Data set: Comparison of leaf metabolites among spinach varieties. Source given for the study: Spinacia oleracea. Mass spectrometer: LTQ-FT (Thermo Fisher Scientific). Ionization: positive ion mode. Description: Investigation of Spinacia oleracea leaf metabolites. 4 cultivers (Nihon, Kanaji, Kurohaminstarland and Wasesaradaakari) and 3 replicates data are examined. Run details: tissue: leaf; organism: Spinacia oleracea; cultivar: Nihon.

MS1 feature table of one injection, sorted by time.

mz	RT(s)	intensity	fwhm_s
1103.701	989	4.1e3	12
385.185	991	1.8e4	7
377.041	994	4.1e4	44
224.185	994	2.0e4	21
142.097	994	1.4e4	10
198.185	994	1.3e4	65
612.207	994	1.3e4	25
470.357	994	1.1e4	53
1123.674	994	1.1e4	22
551.351	994	1.0e4	31
609.299	994	7.1e3	76
819.218	999	3.1e4	8
1124.683	999	5.7e3	12
143.118	1001	1.0e4	8
810.447	1001	5.9e3	30
732.270	1003	2.2e4	11
249.206	1003	1.5e4	29
294.264	1003	9.4e3	23
810.398	1005	1.8e4	96
415.197	1008	8.9e3	22
207.159	1008	5.5e3	16
611.267	1008	3.4e3	10
710.192	1010	2.5e4	18
381.035	1011	1.1e4	46
405.208	1011	5.5e3	20
540.602	1011	4.4e3	8
206.100	1013	4.2e4	7
521.202	1013	1.7e4	11
607.264	1015	1.5e4	13
377.041	1016	3.1e4	34
818.412	1016	1.0e4	98
609.258	1018	1.4e4	11
102.547	1018	7.1e3	8
142.097	1021	2.0e4	23
406.134	1024	4.1e4	12
633.314	1024	3.0e4	9
389.107	1024	1.9e4	7
609.263	1024	1.4e4	31
634.116	1026	2.0e4	7
143.118	1026	1.0e4	18
324.207	1028	8.6e3	30
304.641	1030	9.8e3	38
195.087	1030	8.4e3	30
627.155	1032	3.2e4	8
386.202	1032	1.2e4	10
249.206	1035	1.5e4	21
810.433	1035	8.4e3	16
236.184	1036	2.9e4	34
266.232	1038	4.0e4	23
1095.074	1038	3.0e4	9
380.023	1038	5.4e3	16
142.096	1038	3.9e3	25
541.280	1040	1.3e4	42
376.042	1042	1.1e4	18
791.542	1044	3.2e4	9
568.296	1044	1.9e4	9
294.264	1044	1.2e4	43
394.335	1044	6.7e3	22
143.118	1046	1.0e4	18
189.018	1046	5.5e3	16
551.350	1049	7.9e3	28
142.097	1051	2.0e4	32
609.261	1051	1.3e4	31
810.899	1053	1.2e4	14
389.108	1053	1.1e4	8
1120.726	1055	9.5e3	38
406.134	1055	8.1e3	10
266.232	1057	3.9e4	11
377.041	1057	3.5e4	25
457.112	1057	1.6e4	9
610.210	1059	9.4e3	61
1054.049	1061	2.4e4	10
143.117	1061	9.3e3	28
188.019	1061	8.2e3	25
1103.701	1061	5.2e3	12
189.018	1061	5.0e3	10
224.185	1065	1.8e4	52
378.026	1065	1.1e4	45
540.612	1067	3.9e4	107
236.184	1067	3.1e4	17
440.148	1067	1.8e4	7
1123.674	1067	8.8e3	20
469.353	1069	2.1e4	59
249.206	1071	1.7e4	14
536.197	1071	1.2e4	8
540.946	1073	3.4e4	83
818.270	1073	2.0e4	13
249.206	1075	1.5e4	9
331.482	1077	3.4e4	9
607.202	1077	2.6e4	6
331.478	1077	2.3e4	6
380.023	1077	7.9e3	28
610.265	1077	6.3e3	49
345.160	1079	4.1e4	6
804.292	1079	2.3e4	11
811.883	1080	5.5e3	13
236.184	1083	3.2e4	19
573.313	1083	1.8e4	6
524.344	1087	3.7e4	12
359.747	1087	3.5e4	14
796.027	1090	4.1e4	12
524.529	1090	4.0e4	9
142.097	1090	3.3e4	46
539.622	1090	3.0e4	16
394.323	1090	3.0e4	14
269.813	1090	2.9e4	12
1049.609	1090	2.0e4	9
143.118	1090	1.3e4	31
609.264	1092	1.8e4	41
391.284	1092	1.4e4	14
143.118	1097	1.5e4	28
376.042	1099	2.0e4	27
1119.724	1099	1.9e4	22
377.041	1101	4.3e4	32
249.206	1101	1.6e4	30
1029.988	1104	2.0e4	8
553.260	1104	1.0e4	12
541.280	1104	9.5e3	14
951.261	1108	3.2e4	14
236.184	1108	2.9e4	9
376.034	1108	2.8e4	18
406.164	1108	2.7e4	30
294.264	1108	9.9e3	16
266.232	1110	4.0e4	23
235.182	1110	1.3e4	14
607.265	1110	1.0e4	14
810.433	1113	1.2e4	29
359.750	1118	2.3e4	18
811.382	1118	1.3e4	44
1043.610	1120	4.0e4	8
634.224	1120	3.4e4	8
215.850	1120	2.0e4	19
249.206	1120	1.7e4	13
811.918	1122	3.2e4	104
269.814	1122	2.0e4	17
539.629	1122	1.7e4	17
377.041	1126	3.7e4	17
142.097	1126	2.5e4	28
1119.726	1128	1.9e4	30
458.166	1128	1.9e4	10
612.208	1128	1.6e4	25
810.880	1128	1.5e4	77
198.185	1128	1.0e4	8
249.206	1130	1.3e4	7
224.186	1132	1.6e4	57
541.281	1134	1.3e4	17
469.353	1136	1.8e4	19
280.081	1136	1.6e4	8
1118.722	1138	2.7e4	31
142.097	1138	2.3e4	14
609.217	1138	1.2e4	9
236.184	1140	2.8e4	18
811.437	1140	5.4e3	12
536.197	1142	3.0e4	9
224.185	1142	1.9e4	28
486.218	1144	4.1e4	10
1025.721	1144	3.6e4	9
556.239	1144	3.2e4	9
266.232	1146	4.1e4	37
249.206	1146	1.6e4	24
394.325	1146	1.3e4	15
236.184	1149	3.2e4	11
198.185	1150	2.2e4	39
143.118	1150	1.9e4	19
143.118	1157	1.6e4	35
609.264	1159	2.4e4	24
609.299	1159	1.3e4	20
1495.694	1161	3.8e4	30
236.092	1166	4.3e4	11
374.136	1166	1.9e4	7
988.472	1166	1.6e4	13
374.140	1169	2.1e4	11
1123.675	1169	1.6e4	13
641.218	1174	2.7e4	9
1009.281	1176	3.4e4	13
377.034	1183	7.3e3	21
540.612	1185	3.6e4	39
982.697	1185	1.7e4	13
143.118	1185	1.1e4	11
236.184	1187	3.4e4	17
469.353	1187	2.3e4	39
382.029	1187	1.3e4	42
541.281	1187	1.3e4	13
812.419	1187	9.8e3	15
811.383	1187	8.3e3	27
1119.725	1189	2.1e4	119
142.097	1189	2.1e4	9
224.185	1189	1.9e4	42
391.284	1189	1.4e4	49
1124.680	1189	8.6e3	17
371.206	1192	3.4e4	7
378.043	1192	6.1e3	77
811.919	1194	2.4e4	41
394.325	1194	1.0e4	17
540.946	1196	3.1e4	26
379.038	1196	2.6e4	23
609.264	1196	1.4e4	35
307.121	1196	7.4e3	15
236.184	1200	3.8e4	13
249.206	1202	2.3e4	40
198.185	1202	1.7e4	47
612.208	1202	1.6e4	45
394.330	1202	1.1e4	17
143.118	1205	1.3e4	23
324.207	1205	8.2e3	45
658.192	1207	3.5e4	12
657.201	1207	2.3e4	7
376.031	1207	1.6e4	19
328.589	1209	4.1e4	7
328.587	1209	4.0e4	9
142.097	1209	3.4e4	23
810.879	1214	1.7e4	28
377.041	1219	3.1e4	9
609.264	1219	1.5e4	34
195.087	1219	8.8e3	11
540.810	1222	3.6e4	6
950.329	1224	1.9e4	12
352.597	1224	9.2e3	13
462.160	1226	2.6e4	11
1120.727	1226	7.2e3	19
236.184	1228	3.6e4	40
484.184	1228	2.3e4	9
467.158	1228	2.0e4	9
811.379	1228	8.2e3	25
267.236	1228	7.4e3	38
142.097	1230	2.9e4	21
423.213	1233	3.3e4	7
249.206	1233	2.0e4	40
656.218	1233	1.9e4	23
378.031	1233	1.7e4	17
188.019	1233	7.6e3	23
377.041	1239	3.8e4	40
224.185	1239	1.7e4	46
958.943	1239	1.5e4	10
304.641	1239	6.7e3	25
610.270	1241	3.2e4	12
973.925	1243	1.9e4	13
394.332	1243	9.1e3	23
207.159	1243	7.6e3	16
1273.307	1246	2.4e4	9
787.192	1251	4.1e4	8
509.092	1251	3.5e4	8
143.118	1251	1.3e4	36
142.097	1253	3.1e4	23
656.218	1253	2.0e4	8
811.381	1253	4.9e3	19
195.088	1255	7.0e3	23
633.238	1262	3.9e4	9
378.042	1262	7.7e3	15
289.164	1264	4.2e4	8
788.214	1264	1.5e4	20
649.233	1266	2.2e4	8
394.324	1266	1.4e4	28
840.255	1268	2.8e4	9
540.946	1273	2.5e4	70
376.032	1275	1.7e4	28
610.211	1275	1.3e4	70
811.380	1275	6.6e3	11
376.046	1275	6.6e3	13
142.097	1279	3.5e4	32
376.042	1279	2.3e4	19
1495.699	1279	1.8e4	47
983.940	1281	2.2e4	9
376.083	1281	2.2e4	18
143.118	1281	1.6e4	22
223.726	1281	1.2e4	9
969.153	1284	3.9e4	10
473.201	1287	3.8e4	7
142.097	1287	3.8e4	11
198.185	1287	1.3e4	30
378.043	1289	6.2e3	32
492.244	1291	4.0e4	8
266.234	1291	3.8e4	18
810.934	1293	1.0e4	20
236.184	1295	3.5e4	16
966.287	1295	3.1e4	6
609.264	1295	1.7e4	61
391.284	1297	1.0e4	41
249.206	1302	2.2e4	59
445.287	1304	2.1e4	5
810.449	1304	7.2e3	13
195.088	1306	5.2e3	7
236.184	1307	3.6e4	18
142.097	1310	3.7e4	19
788.296	1310	2.2e4	14
381.035	1315	1.6e4	76
235.182	1315	1.5e4	11
609.299	1315	8.3e3	48
1118.722	1317	3.6e4	53
540.946	1317	3.2e4	43
491.300	1317	1.5e4	28
609.264	1319	1.5e4	60
142.097	1321	2.7e4	12
932.318	1321	2.7e4	17
394.323	1323	1.7e4	24
224.185	1325	2.3e4	75
811.919	1325	2.2e4	77
143.118	1325	1.3e4	36
1123.678	1325	1.0e4	15
841.311	1329	2.3e4	8
247.557	1332	4.0e4	5
751.244	1332	2.8e4	7
677.135	1332	1.7e4	17
247.558	1334	4.1e4	7
252.086	1334	4.0e4	7
308.060	1334	3.2e4	7
1103.385	1334	2.1e4	7
247.553	1334	1.7e4	9
1298.315	1336	1.7e4	6
804.224	1338	2.5e4	9
609.218	1338	2.5e4	12
668.633	1338	2.3e4	10
441.592	1338	1.8e4	10
142.097	1339	2.9e4	20
377.042	1342	2.7e4	11
969.676	1346	1.5e4	21
650.265	1348	2.5e4	10
619.202	1350	4.3e4	10
142.097	1350	2.6e4	13
1239.868	1350	2.4e4	10
633.239	1352	2.6e4	12
609.299	1352	1.3e4	25
377.041	1356	4.2e4	49
198.185	1356	1.3e4	33
470.357	1356	1.2e4	16
607.264	1356	1.0e4	29
694.161	1358	4.1e4	13
394.333	1358	1.2e4	39
391.284	1358	1.0e4	29
376.045	1358	5.4e3	21
376.042	1360	2.0e4	60
236.184	1362	3.2e4	15
142.097	1362	3.0e4	15
610.211	1362	1.2e4	84
1120.726	1362	8.6e3	13
467.158	1364	3.9e4	11
484.184	1364	3.0e4	11
294.596	1364	2.4e4	9
680.777	1366	3.9e4	9
827.406	1366	3.8e4	11
1119.519	1366	2.8e4	15
143.118	1366	1.3e4	40
142.097	1369	2.9e4	26
810.901	1369	1.4e4	15
591.207	1371	4.3e4	8
622.212	1375	2.2e4	13
810.433	1375	1.0e4	38
304.641	1375	8.8e3	17
249.206	1377	1.8e4	24
378.026	1377	1.6e4	63
376.034	1379	3.6e4	49
469.353	1379	2.2e4	22
539.622	1379	1.1e4	11
540.600	1379	5.9e3	15
188.019	1382	8.3e3	23
708.359	1384	3.5e4	15
249.206	1386	1.4e4	24
610.210	1386	8.0e3	22
378.042	1386	7.2e3	86
810.447	1386	5.4e3	17
1123.677	1388	1.2e4	37
382.029	1388	1.1e4	120
609.228	1388	7.1e3	13
239.212	1388	7.0e3	29
1495.695	1390	1.5e4	138
695.291	1392	4.0e4	12
432.194	1392	4.0e4	12
665.388	1392	3.1e4	9
810.399	1392	1.6e4	35
470.356	1392	1.5e4	19
811.908	1392	1.5e4	12
143.118	1392	1.5e4	44
391.284	1392	1.2e4	96
280.248	1392	8.8e3	24
269.138	1394	4.1e4	10
521.092	1394	4.0e4	9
469.353	1394	1.6e4	14
381.035	1394	1.5e4	64
1124.679	1394	9.3e3	12
291.095	1398	3.9e4	18
455.191	1398	3.3e4	10
899.371	1398	2.5e4	14
291.101	1398	8.5e3	14
598.214	1400	3.6e4	10
955.459	1400	2.1e4	10
1119.520	1400	2.0e4	12
267.236	1400	8.4e3	19
266.228	1400	6.1e3	9
833.213	1404	2.7e4	8
609.264	1404	1.6e4	40
188.019	1404	8.8e3	8
142.097	1404	7.1e3	13
236.184	1406	3.9e4	51
142.097	1406	3.0e4	21
448.599	1406	2.0e4	9
394.340	1406	1.3e4	23
198.185	1406	1.0e4	27
609.217	1408	3.8e4	25
626.244	1408	2.1e4	17
469.353	1408	2.0e4	20
